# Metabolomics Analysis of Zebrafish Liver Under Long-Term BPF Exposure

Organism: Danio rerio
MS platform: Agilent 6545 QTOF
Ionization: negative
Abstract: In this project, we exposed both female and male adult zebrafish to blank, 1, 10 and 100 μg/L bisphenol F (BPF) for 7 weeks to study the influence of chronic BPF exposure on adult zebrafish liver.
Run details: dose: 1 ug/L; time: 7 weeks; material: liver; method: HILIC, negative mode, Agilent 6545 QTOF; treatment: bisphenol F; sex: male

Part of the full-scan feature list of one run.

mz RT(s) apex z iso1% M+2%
119.0 13 1.2e4 - - -
115.1 37 6.6e2 - - -
143.1 40 5.4e2 - - -
83.0 41 6.2e2 - - -
89.0 41 5.8e2 - - -
169.1 45 7.0e2 - - -
173.0 46 2.5e3 1 12 -
104.0 47 1.4e3 - - -
336.9 47 8.4e2 - - -
208.9 48 6.6e2 - - -
258.9 49 4.5e2 - - -
171.0 50 6.7e2 - - -
97.0 51 4.8e2 - - -
250.0 53 7.6e2 - - -
509.3 54 1.7e5 1 23 4
507.3 54 1.9e3 1 34 -
489.3 54 1.5e3 1 26 -
495.3 54 7.5e2 - - -
865.5 55 3.1e5 1 48 14
473.3 55 4.9e3 1 28 -
339.2 55 4.7e3 1 19 -
525.3 55 7.9e2 - - -
535.4 55 6.3e2 - - -
777.6 55 4.8e2 1 55 -
328.2 56 2.6e4 - - -
311.2 56 1.0e4 1 16 4
325.2 56 8.3e3 1 21 -
265.1 56 4.0e3 1 17 -
297.2 56 3.6e3 1 17 17
590.4 56 1.9e3 1 52 -
793.6 56 1.8e3 - - -
330.2 56 1.4e3 - - -
286.0 56 7.9e2 - - -
771.6 56 7.4e2 - - -
773.5 56 6.8e2 - - -
337.2 56 5.6e2 - - -
481.3 56 5.4e2 - - -
309.3 57 4.3e3 1 27 14
321.2 57 2.1e3 1 19 -
370.0 57 1.5e3 - - -
388.2 57 1.4e3 - - -
434.2 57 1.3e3 - - -
386.2 57 1.0e3 - - -
390.3 57 1.0e3 - - -
360.2 57 7.1e2 - - -
269.2 57 6.8e2 - - -
261.2 57 6.2e2 - - -
719.5 57 5.9e2 - - -
327.2 58 4.0e5 1 18 5
283.3 58 4.7e4 1 13 -
834.5 58 1.6e4 1 39 -
605.4 58 1.1e4 1 27 6
362.2 58 1.1e4 1 16 -
229.1 58 5.9e3 1 11 -
277.2 58 2.5e3 1 19 30
307.3 58 2.1e3 1 20 23
331.3 58 2.0e3 1 26 -
337.3 58 1.4e3 1 26 -
349.3 58 1.3e3 - - -
271.2 58 1.1e3 - - -
499.3 58 9.6e2 - - -
911.6 58 9.1e2 - - -
837.5 58 7.4e2 - - -
408.2 58 7.0e2 - - -
524.3 58 6.9e2 - - -
655.5 58 6.6e2 1 44 -
860.5 58 6.4e2 - - -
820.5 58 4.7e2 - - -
255.2 59 1.4e5 1 11 1
281.3 59 9.7e4 1 13 -
279.2 59 7.5e4 1 13 -
249.0 59 5.3e4 - - -
301.2 59 4.8e4 1 14 -
885.6 59 2.6e4 1 35 8
883.5 59 1.9e4 1 38 -
303.2 59 1.6e4 1 17 7
806.5 59 9.5e3 1 36 18
881.5 59 6.1e3 1 39 -
857.5 59 3.1e3 1 44 19
454.2 59 2.7e3 1 30 -
907.5 59 1.8e3 1 46 -
909.5 59 1.4e3 1 54 -
855.5 59 1.3e3 1 55 -
832.5 59 1.3e3 1 56 -
267.2 59 1.2e3 - - -
332.2 59 8.3e2 - - -
879.5 59 8.2e2 1 87 -
654.3 59 7.3e2 - - -
905.5 59 7.0e2 1 68 -
424.2 59 4.5e2 - - -
253.2 60 4.0e3 1 16 -
378.2 60 3.1e3 1 16 -
555.3 60 9.8e2 - - -
241.2 60 9.1e2 - - -
621.4 60 6.2e2 - - -
356.0 60 6.1e2 - - -
376.2 60 5.3e2 - - -
275.2 60 5.1e2 - - -
293.2 61 4.0e4 1 12 1
429.4 61 2.6e4 1 24 4
697.3 61 2.2e3 1 36 -
227.2 61 2.1e3 - - -
536.5 61 1.1e3 - - -
445.4 61 6.8e2 - - -
483.3 61 5.1e2 - - -
236.1 61 4.7e2 - - -
442.2 61 4.7e2 - - -
515.3 62 1.2e4 1 24 5
786.5 62 4.8e3 1 45 -
772.5 62 6.6e2 - - -
762.5 63 2.7e4 1 35 23
790.5 63 9.2e3 1 41 18
788.5 63 5.5e3 1 42 -
736.5 63 3.5e3 1 40 -
746.5 63 2.0e3 1 52 -
199.2 63 9.4e2 - - -
538.3 63 8.5e2 - - -
760.5 63 7.0e2 1 41 -
266.6 63 6.9e2 - - -
776.5 63 6.3e2 - - -
918.6 63 5.0e2 - - -
922.6 63 4.5e2 - - -
912.5 64 5.2e3 1 49 7
938.6 64 5.0e3 1 55 -
960.6 64 1.9e3 1 56 19
914.6 64 1.9e3 1 44 -
878.6 64 1.4e3 1 44 -
738.5 64 1.3e3 1 37 -
346.1 64 1.1e3 - - -
920.6 64 1.1e3 1 51 -
932.6 64 6.3e2 1 60 -
239.1 64 5.1e2 - - -
866.6 65 3.2e5 1 47 13
840.5 65 5.7e4 1 37 22
892.6 65 2.9e4 1 40 30
850.6 65 1.9e4 1 41 -
890.6 65 1.8e4 1 41 -
852.6 65 9.7e3 1 34 11
864.5 65 6.2e3 - - -
844.6 65 4.2e3 1 39 -
880.6 65 3.3e3 1 46 -
824.5 65 3.1e3 1 43 -
876.6 65 2.0e3 1 48 -
804.6 65 2.0e3 1 43 26
846.6 65 1.9e3 1 47 -
826.6 65 1.4e3 1 39 -
888.5 65 1.4e3 1 51 -
816.5 65 1.3e3 1 50 -
874.6 65 1.1e3 1 50 -
848.6 65 1.0e3 1 40 -
934.6 65 8.6e2 1 62 -
828.6 65 8.1e2 - - -
836.6 65 6.3e2 - - -
87.0 65 5.2e2 - - -
834.6 65 4.5e2 - - -
820.6 66 2.5e4 1 34 7
818.6 66 2.0e4 1 36 -
171.1 66 3.5e3 1 11 -
802.6 66 1.2e3 1 52 -
248.1 66 1.1e3 - - -
838.5 66 5.2e2 1 52 -
157.1 67 6.9e3 1 9 -
143.1 67 7.3e2 - - -
245.0 67 6.4e2 - - -
336.2 67 6.2e2 - - -
364.2 68 1.1e3 - - -
165.0 68 7.0e2 - - -
183.0 68 5.9e2 - - -
260.1 69 8.8e2 - - -
115.1 69 5.9e2 - - -
531.3 71 2.2e5 1 21 4
113.0 71 9.7e3 - - -
69.0 71 1.6e3 - - -
143.1 71 1.6e3 - - -
529.3 71 1.3e3 1 30 -
763.6 72 4.0e3 1 40 11
498.3 72 2.6e3 1 27 -
222.1 72 1.6e3 - - -
220.1 73 1.6e3 - - -
185.0 73 1.2e3 - - -
381.2 73 4.5e2 - - -
182.0 74 1.3e3 - - -
115.1 74 6.9e2 - - -
486.3 74 6.2e2 - - -
87.0 74 4.9e2 - - -
628.3 75 1.9e4 1 24 10
524.3 75 8.0e3 1 29 9
650.4 75 4.0e3 1 30 -
610.4 75 2.8e3 1 33 -
129.1 75 1.9e3 - - -
619.3 75 1.7e3 - - -
178.1 75 1.5e3 - - -
506.3 75 1.4e3 - - -
612.3 75 1.1e3 - - -
129.1 75 8.2e2 - - -
568.3 75 7.7e2 - - -
264.1 75 7.6e2 - - -
352.3 75 6.1e2 - - -
484.3 75 5.0e2 - - -
582.3 76 3.6e4 1 19 -
584.4 76 2.5e4 1 20 -
480.3 76 1.4e4 1 20 -
570.3 76 4.3e3 - - -
478.3 76 3.4e3 - - -
602.3 76 2.9e3 - - -
566.3 76 2.3e3 - - -
547.3 76 1.9e3 - - -
599.3 76 1.8e3 - - -
237.1 76 1.4e3 - - -
435.2 76 1.4e3 - - -
597.3 76 1.0e3 - - -
460.3 76 9.6e2 - - -
604.3 76 8.8e2 - - -
433.2 76 6.9e2 - - -
569.4 76 4.9e2 - - -
556.3 77 5.1e5 1 22 3
540.3 77 3.1e4 1 17 -
452.3 77 1.7e4 1 21 -
580.3 77 1.6e4 1 18 -
91.0 77 1.1e4 1 5 -
409.2 77 9.9e3 1 19 -
103.0 77 4.9e3 - - -
554.3 77 1.4e3 - - -
568.3 77 8.0e2 - - -
75.0 77 6.8e2 - - -
101.1 77 6.6e2 - - -
242.0 78 2.6e4 1 10 4
234.1 78 6.9e3 - - -
514.3 78 4.7e3 1 26 -
123.9 78 8.2e2 - - -
228.0 78 5.6e2 - - -
238.1 78 5.5e2 - - -
125.9 79 6.0e2 - - -
84.0 80 2.1e3 - - -
215.1 80 6.2e2 - - -
184.1 80 6.2e2 - - -
169.1 81 1.3e3 - - -
89.0 81 7.3e2 - - -
416.0 81 4.4e2 - - -
95.0 82 1.3e4 1 6 -
214.0 82 4.8e2 - - -
140.1 82 4.8e2 - - -
77.0 83 8.0e2 - - -
208.9 83 6.8e2 - - -
173.0 84 3.0e3 - - -
705.3 85 1.7e3 1 43 18
339.2 86 6.0e2 - - -
154.9 86 5.6e2 - - -
105.9 87 6.0e2 - - -
560.9 88 7.1e2 - - -
194.9 96 1.2e3 - - -
339.9 98 1.9e3 - - -
157.1 98 5.4e2 - - -
136.0 100 7.2e2 - - -
337.9 101 4.8e3 - - -
325.2 101 1.1e3 - - -
258.9 102 7.8e2 - - -
892.6 102 5.8e2 1 61 -
203.9 102 5.6e2 - - -
850.6 102 4.9e2 - - -
261.0 102 4.7e2 - - -
841.5 102 4.5e2 1 69 -
866.5 103 4.4e3 1 43 20
820.6 103 9.3e2 - - -
101.0 103 8.4e2 - - -
297.2 103 7.6e2 - - -
818.5 103 6.6e2 1 42 -
762.5 103 6.5e2 1 54 -
213.1 103 6.3e2 - - -
213.0 103 5.2e2 - - -
311.2 104 1.6e3 - - -
339.2 104 7.2e2 - - -
167.1 104 5.5e2 - - -
790.5 104 4.9e2 - - -
531.3 105 1.3e4 1 23 6
114.9 105 5.7e3 - - -
205.9 105 5.9e2 - - -
113.0 106 1.8e3 - - -
183.0 106 1.2e3 - - -
101.0 106 7.2e2 - - -
168.0 106 5.5e2 - - -
256.1 106 4.9e2 - - -
242.0 107 4.8e4 1 9 3
134.0 107 1.0e3 - - -
763.6 107 6.8e2 - - -
416.0 107 4.6e2 - - -
249.0 108 1.1e5 1 1 -
166.1 108 8.4e3 - - -
116.9 108 3.2e3 - - -
293.2 108 6.8e2 - - -
199.0 108 6.4e2 - - -
97.0 109 7.1e2 - - -
217.0 109 6.1e2 - - -
238.1 109 5.5e2 - - -
582.3 110 8.2e3 1 22 -
580.3 110 5.0e3 1 11 -
584.4 110 4.6e3 1 25 -
228.0 110 3.4e3 - - -
237.1 110 3.1e3 1 19 17
628.3 110 2.1e3 - - -
556.3 111 2.0e5 1 19 2
452.3 111 1.9e4 1 16 -
540.3 111 1.3e4 1 23 -
480.3 111 9.8e3 1 24 -
547.3 111 5.2e3 - - -
599.3 111 4.8e3 - - -
409.2 111 4.6e3 - - -
524.3 111 4.4e3 - - -
619.3 111 3.9e3 - - -
129.0 111 2.8e3 - - -
478.3 111 2.8e3 - - -
248.1 111 2.5e3 - - -
101.1 111 2.2e3 - - -
597.3 111 1.9e3 - - -
570.3 111 1.7e3 - - -
264.1 111 1.5e3 - - -
238.1 111 1.4e3 - - -
571.3 111 1.3e3 - - -
496.3 111 1.3e3 - - -
498.3 111 8.1e2 - - -
115.1 111 6.8e2 - - -
121.0 112 2.5e4 - - -
514.3 112 2.3e4 1 22 -
144.0 112 1.2e4 - - -
91.0 112 8.7e3 - - -
117.1 112 2.8e3 - - -
384.2 112 1.4e3 - - -
236.1 112 9.0e2 - - -
733.5 112 6.4e2 - - -
224.1 113 1.9e3 - - -
709.3 113 9.6e2 - - -
210.0 113 6.3e2 - - -
81.0 114 5.0e2 - - -
134.0 115 2.5e3 - - -
281.1 115 6.4e2 - - -
89.0 115 4.8e2 - - -
325.2 116 6.5e2 - - -
357.1 116 4.6e2 - - -
280.1 117 7.3e2 - - -
180.0 121 6.8e2 - - -
143.1 121 6.0e2 - - -
234.1 122 2.0e4 1 9 4
469.2 122 7.8e2 - - -
105.0 122 7.2e2 - - -
177.0 122 4.9e2 - - -
145.0 123 2.0e4 1 5 -
127.0 123 2.4e3 - - -
408.0 123 2.2e3 1 20 15
498.3 124 1.9e3 1 35 -
83.0 124 5.1e2 - - -
87.0 125 8.2e2 - - -
157.1 125 5.5e2 - - -
229.1 125 4.5e2 - - -
228.1 126 4.7e2 - - -
111.0 129 2.1e3 - - -
85.0 130 5.9e2 - - -
83.0 131 1.7e3 - - -
169.1 132 5.0e2 - - -
85.0 134 4.4e2 - - -
111.0 135 2.1e3 - - -
185.0 135 6.1e2 - - -
103.0 136 2.5e3 - - -
210.0 136 1.5e3 - - -
330.1 136 7.8e2 - - -
539.3 137 5.7e2 - - -
103.0 139 2.5e3 - - -
208.0 142 6.6e2 - - -
350.2 142 6.6e2 - - -
173.0 143 2.2e3 - - -
336.9 143 7.2e2 - - -
537.2 145 4.9e2 - - -
208.9 146 5.5e2 - - -
167.1 146 4.5e2 - - -
157.1 149 5.4e2 - - -
195.0 151 4.8e2 - - -
258.0 152 2.7e3 - - -
432.0 153 5.1e2 - - -
236.0 157 1.1e3 - - -
220.1 159 1.3e3 - - -
143.1 160 5.8e2 - - -
357.1 163 5.5e2 - - -
221.0 167 2.0e3 - - -
117.0 168 1.4e3 - - -
89.0 168 9.1e2 - - -
266.1 169 7.0e2 - - -
134.0 170 4.5e3 1 8 -
263.0 171 2.8e3 1 12 -
167.0 173 1.1e3 - - -
166.0 174 2.7e4 1 1 4
340.0 174 1.4e3 - - -
91.0 176 7.4e2 - - -
143.1 176 5.9e2 - - -
196.0 177 5.6e2 - - -
115.1 180 6.3e2 - - -
87.0 180 5.3e2 - - -
196.0 183 2.9e3 - - -
89.0 185 1.8e3 - - -
210.0 186 6.2e3 - - -
75.0 186 5.8e2 - - -
103.0 187 6.8e2 - - -
